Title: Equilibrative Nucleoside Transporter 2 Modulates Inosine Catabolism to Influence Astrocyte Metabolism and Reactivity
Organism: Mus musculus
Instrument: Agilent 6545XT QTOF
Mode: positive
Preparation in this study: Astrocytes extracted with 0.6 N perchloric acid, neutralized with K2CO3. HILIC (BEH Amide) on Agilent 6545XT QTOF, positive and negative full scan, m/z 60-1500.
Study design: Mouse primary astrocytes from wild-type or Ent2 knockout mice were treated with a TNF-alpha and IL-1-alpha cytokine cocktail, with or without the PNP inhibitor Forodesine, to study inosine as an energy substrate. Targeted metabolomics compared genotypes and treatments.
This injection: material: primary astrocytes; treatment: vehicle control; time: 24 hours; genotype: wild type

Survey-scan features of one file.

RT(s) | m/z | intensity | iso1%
520 | 826.853 | 3.8e2 | -
520 | 304.898 | 3.3e2 | -
521 | 124.076 | 3.0e2 | -
521 | 250.986 | 3.5e2 | -
522 | 421.327 | 3.0e2 | -
522 | 90.110 | 2.9e2 | -
522 | 127.074 | 3.9e2 | -
523 | 194.117 | 9.8e2 | -
523 | 222.112 | 7.2e2 | -
523 | 153.091 | 3.9e2 | -
524 | 901.836 | 3.4e2 | -
524 | 116.071 | 3.2e2 | -
526 | 111.080 | 5.1e2 | -
527 | 183.101 | 3.0e2 | -
527 | 251.981 | 2.6e2 | -
529 | 137.096 | 3.7e2 | -
529 | 826.935 | 3.4e2 | -
531 | 155.069 | 3.5e2 | -
531 | 142.142 | 4.2e2 | -
531 | 139.075 | 3.3e2 | -
532 | 902.110 | 4.6e2 | -
532 | 156.961 | 3.6e2 | -
532 | 902.018 | 4.3e2 | -
533 | 901.926 | 4.9e2 | -
534 | 172.181 | 3.3e2 | -
534 | 157.133 | 6.0e2 | -
534 | 55.054 | 4.3e2 | -
534 | 992.119 | 3.8e2 | -
534 | 108.080 | 3.5e2 | -
536 | 105.103 | 8.6e2 | -
536 | 155.070 | 3.0e2 | -
536 | 128.106 | 4.4e2 | -
536 | 210.196 | 4.0e2 | -
537 | 115.076 | 5.4e2 | -
537 | 250.986 | 2.8e2 | -
537 | 74.060 | 2.7e2 | -
537 | 129.101 | 2.6e2 | -
538 | 707.261 | 6.1e2 | -
538 | 114.091 | 4.3e2 | -
538 | 119.087 | 2.9e2 | -
538 | 86.060 | 1.2e3 | -
538 | 263.145 | 9.2e2 | -
538 | 79.054 | 4.6e2 | -
539 | 177.094 | 4.4e2 | -
540 | 375.098 | 3.9e2 | -
540 | 275.207 | 1.0e3 | -
540 | 184.073 | 4.9e2 | -
540 | 183.102 | 3.0e2 | -
541 | 901.836 | 4.4e2 | -
541 | 901.928 | 3.3e2 | -
541 | 399.347 | 2.9e2 | -
542 | 122.096 | 3.3e2 | -
542 | 511.199 | 4.1e2 | -
542 | 992.020 | 3.0e2 | -
543 | 152.070 | 3.0e2 | -
543 | 400.648 | 4.3e2 | -
544 | 902.020 | 3.4e2 | -
545 | 250.986 | 3.1e2 | -
545 | 139.076 | 3.6e2 | -
547 | 112.076 | 2.8e2 | -
547 | 137.097 | 3.0e2 | -
548 | 153.091 | 3.2e2 | -
549 | 175.119 | 2.7e2 | -
550 | 139.076 | 3.3e2 | -
551 | 100.075 | 3.8e2 | -
553 | 128.070 | 2.9e2 | -
553 | 399.346 | 2.8e2 | -
553 | 130.141 | 2.6e2 | -
555 | 73.085 | 2.9e2 | -
556 | 116.071 | 3.2e2 | -
556 | 122.096 | 3.0e2 | -
557 | 109.064 | 3.8e2 | -
557 | 551.327 | 1.1e3 | -
557 | 250.987 | 2.8e2 | -
557 | 137.096 | 2.6e2 | -
558 | 252.162 | 1.2e3 | -
558 | 139.075 | 3.3e2 | -
558 | 172.181 | 2.9e2 | -
558 | 129.102 | 2.4e2 | -
559 | 91.054 | 5.6e2 | -
559 | 130.159 | 3.4e2 | -
559 | 125.071 | 2.6e2 | -
560 | 127.074 | 4.1e2 | -
560 | 138.951 | 2.6e2 | -
561 | 107.086 | 2.9e2 | -
564 | 330.231 | 1.2e3 | -
564 | 155.069 | 3.9e2 | -
564 | 139.075 | 3.2e2 | -
565 | 210.196 | 3.4e2 | -
566 | 109.064 | 3.8e2 | -
566 | 411.672 | 3.4e2 | -
567 | 84.045 | 2.8e2 | -
568 | 107.086 | 3.8e2 | -
569 | 153.091 | 3.8e2 | -
569 | 375.097 | 3.6e2 | -
570 | 55.054 | 4.1e2 | -
571 | 79.054 | 3.3e2 | -
571 | 138.951 | 3.3e2 | -
571 | 210.196 | 2.4e2 | -
572 | 195.138 | 3.1e2 | -
